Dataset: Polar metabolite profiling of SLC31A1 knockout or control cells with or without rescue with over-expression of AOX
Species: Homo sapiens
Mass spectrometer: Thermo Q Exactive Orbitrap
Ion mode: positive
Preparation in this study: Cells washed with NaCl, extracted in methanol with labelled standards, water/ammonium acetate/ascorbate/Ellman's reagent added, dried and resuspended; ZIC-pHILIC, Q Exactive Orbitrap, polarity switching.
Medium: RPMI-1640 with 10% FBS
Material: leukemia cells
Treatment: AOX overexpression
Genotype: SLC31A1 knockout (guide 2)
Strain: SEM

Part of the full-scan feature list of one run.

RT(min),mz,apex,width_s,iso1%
11.07,162.055,2.7e4,20,-
11.09,327.079,2.9e5,12,-
11.09,243.050,2.4e5,15,-
11.09,381.042,2.0e5,15,-
11.09,330.081,7.8e4,20,-
11.09,343.053,6.8e4,12,-
11.09,462.145,4.8e4,14,-
11.09,287.087,3.8e4,6,-
11.09,372.091,3.6e4,11,-
11.09,744.079,3.4e4,6,-
11.09,404.080,3.3e4,11,-
11.12,470.079,1.7e5,14,-
11.12,412.107,7.2e4,52,-
11.12,160.076,6.5e4,77,-
11.12,355.097,6.4e4,26,-
11.12,299.037,6.2e4,55,-
11.12,505.118,3.4e4,20,-
11.15,181.008,2.7e5,23,-
11.15,252.993,2.0e5,46,-
11.15,403.084,1.0e5,82,-
11.15,112.050,6.6e4,8,-
11.15,265.055,6.5e4,11,-
11.15,266.134,5.2e4,76,-
11.15,140.126,4.1e4,58,-
11.15,172.116,3.6e4,188,-
11.15,227.184,3.1e4,332,-
11.15,382.096,3.0e4,21,-
11.15,168.066,2.7e4,15,-
11.17,482.996,6.2e4,9,-
11.17,158.081,3.8e4,23,-
11.17,142.123,2.7e4,12,-
11.20,460.129,5.8e4,44,-
11.20,427.098,4.6e4,29,-
11.20,542.116,3.2e4,14,-
11.20,463.991,3.0e4,6,-
11.20,532.131,2.7e4,15,-
11.22,426.006,2.3e5,15,-
11.22,346.087,1.4e5,18,-
11.22,330.029,9.1e4,26,-
11.22,353.087,6.7e4,18,-
11.22,467.020,4.1e4,11,-
11.22,410.091,3.9e4,14,-
11.22,323.060,3.5e4,6,-
11.22,457.057,3.4e4,18,-
11.22,560.122,3.4e4,15,-
11.22,489.127,2.5e4,12,-
11.25,354.083,2.9e5,18,-
11.25,288.071,8.8e4,23,-
11.25,208.060,3.2e4,12,-
11.25,496.110,3.1e4,12,-
11.25,506.112,2.9e4,28,-
11.27,359.038,7.4e4,20,-
11.27,449.103,6.3e4,26,-
11.27,329.048,5.0e4,37,-
11.30,291.032,6.8e4,14,-
11.30,236.124,4.5e4,25,-
11.30,988.309,4.5e4,38,-
11.30,290.145,3.0e4,8,-
11.32,383.092,1.5e5,35,-
11.32,746.095,1.5e5,14,25
11.32,617.943,1.2e5,25,-
11.32,310.076,8.2e4,66,-
11.32,384.112,3.9e4,41,-
11.32,352.123,3.7e4,9,-
11.32,335.071,3.6e4,8,-
11.32,498.109,3.4e4,12,-
11.32,377.081,3.4e4,14,-
11.32,189.039,2.7e4,14,-
11.35,706.078,9.7e4,31,-
11.35,706.364,9.6e4,15,-
11.35,645.127,8.6e4,18,-
11.35,344.107,7.9e4,15,-
11.35,529.080,7.7e4,28,-
11.35,493.079,6.9e4,96,-
11.35,422.091,5.9e4,38,-
11.35,467.114,5.7e4,90,-
11.35,225.072,5.5e4,61,-
11.35,374.091,5.2e4,54,-
11.35,303.032,5.2e4,15,-
11.35,444.077,5.0e4,8,-
11.35,175.144,4.9e4,18,-
11.35,202.119,3.8e4,35,-
11.35,512.123,3.7e4,12,-
11.35,364.122,3.3e4,14,-
11.35,383.060,2.9e4,9,-
11.35,274.056,2.6e4,9,-
11.37,507.097,1.8e5,18,19
11.37,348.075,1.3e5,29,-
11.37,302.097,6.0e4,18,-
11.37,171.029,5.7e4,26,-
11.37,369.052,5.2e4,31,-
11.37,190.035,5.0e4,63,-
11.37,267.119,4.2e4,28,-
11.37,136.112,3.3e4,131,-
11.37,149.060,2.8e4,15,-
11.37,168.123,2.8e4,17,-
11.37,349.016,2.5e4,11,-
11.40,242.642,3.0e5,15,26
11.40,358.097,1.9e5,38,-
11.40,247.045,1.4e5,17,-
11.40,328.087,1.3e5,21,-
11.40,618.069,1.1e5,26,-
11.40,486.125,8.2e4,18,-
11.40,445.096,7.3e4,93,-
11.40,484.276,6.9e4,15,-
11.40,988.108,5.0e4,25,-
11.40,430.119,4.1e4,54,-
11.40,493.058,3.8e4,20,-
11.40,229.034,3.2e4,17,-
11.43,443.050,3.1e5,11,23
11.43,236.052,2.8e5,15,13
11.43,247.056,2.6e5,15,-
11.43,180.087,1.7e5,72,-
11.43,465.032,1.5e5,12,30
11.43,165.051,1.4e5,14,-
11.43,323.045,1.1e5,9,-
11.43,617.818,9.6e4,23,-
11.43,460.077,8.5e4,11,-
11.43,82.014,7.5e4,15,-
11.43,238.038,7.5e4,12,-
11.43,618.193,7.3e4,28,-
11.43,194.030,5.6e4,11,-
11.43,354.101,5.3e4,23,-
11.43,282.082,5.3e4,28,-
11.43,207.061,4.6e4,17,-
11.43,286.055,4.5e4,23,-
11.43,478.087,4.2e4,46,-
11.43,198.017,3.6e4,8,-
11.43,572.143,3.5e4,55,-
11.43,500.161,3.2e4,17,-
11.43,217.107,2.7e4,20,-
11.43,456.096,2.6e4,8,-
11.43,241.067,2.5e4,11,-
11.45,182.078,1.2e5,21,-
11.45,213.035,1.0e5,15,-
11.45,315.067,1.0e5,14,-
11.45,254.062,8.1e4,12,-
11.45,156.991,7.1e4,14,-
11.45,274.041,6.2e4,14,-
11.45,185.111,6.0e4,77,-
11.45,197.023,5.9e4,12,-
11.45,434.091,5.4e4,116,-
11.45,228.975,4.1e4,11,-
11.45,141.051,3.7e4,17,-
11.45,198.149,3.2e4,312,-
11.45,331.065,3.2e4,37,-
11.45,158.986,3.0e4,9,-
11.48,165.068,8.2e4,18,-
11.48,270.002,5.5e4,14,-
11.48,289.066,5.1e4,11,-
11.48,344.990,2.8e4,9,-
11.48,375.001,2.7e4,6,-
11.48,166.086,2.6e4,28,-
11.48,382.133,2.5e4,12,-
11.50,174.998,1.6e5,21,-
11.50,363.053,1.4e5,40,-
11.50,255.009,1.2e5,20,-
11.50,211.019,1.1e5,21,-
11.50,706.221,9.0e4,29,-
11.50,193.008,6.0e4,18,-
11.50,830.505,5.8e4,9,-
11.50,618.320,5.7e4,40,-
11.50,706.507,5.2e4,12,-
11.50,823.758,4.4e4,32,-
11.50,170.118,4.0e4,428,-
11.50,409.076,3.9e4,40,-
11.50,216.050,3.8e4,54,-
11.50,618.146,3.3e4,29,-
11.50,207.124,3.2e4,20,-
11.50,214.180,3.0e4,12,-
11.53,428.082,2.7e5,21,16
11.53,359.059,1.3e5,51,-
11.53,388.047,1.1e5,14,-
11.53,433.038,5.0e4,15,-
11.53,823.591,4.9e4,20,-
11.53,485.090,4.1e4,64,-
11.53,207.109,3.5e4,14,-
11.53,168.066,2.9e4,31,-
11.55,203.150,2.3e5,18,-
11.55,376.086,1.7e5,18,-
11.55,410.072,1.2e5,40,-
11.55,490.140,1.0e5,35,-
11.55,349.075,8.4e4,143,-
11.55,590.088,8.2e4,14,-
11.55,404.117,4.8e4,14,-
11.55,220.093,4.3e4,11,-
11.55,259.092,4.0e4,12,-
11.55,190.119,4.0e4,40,-
11.55,199.108,3.5e4,67,-
11.58,427.085,7.0e4,26,-
11.58,602.155,5.1e4,75,-
11.58,117.114,4.7e4,23,-
11.58,203.103,2.7e4,21,-
11.58,450.018,2.6e4,11,-
11.58,114.055,2.5e4,20,-
11.60,613.154,1.8e5,17,28
11.60,449.089,1.1e5,66,-
11.60,495.095,8.9e4,14,-
11.60,343.065,5.9e4,37,-
11.60,465.084,4.1e4,77,-
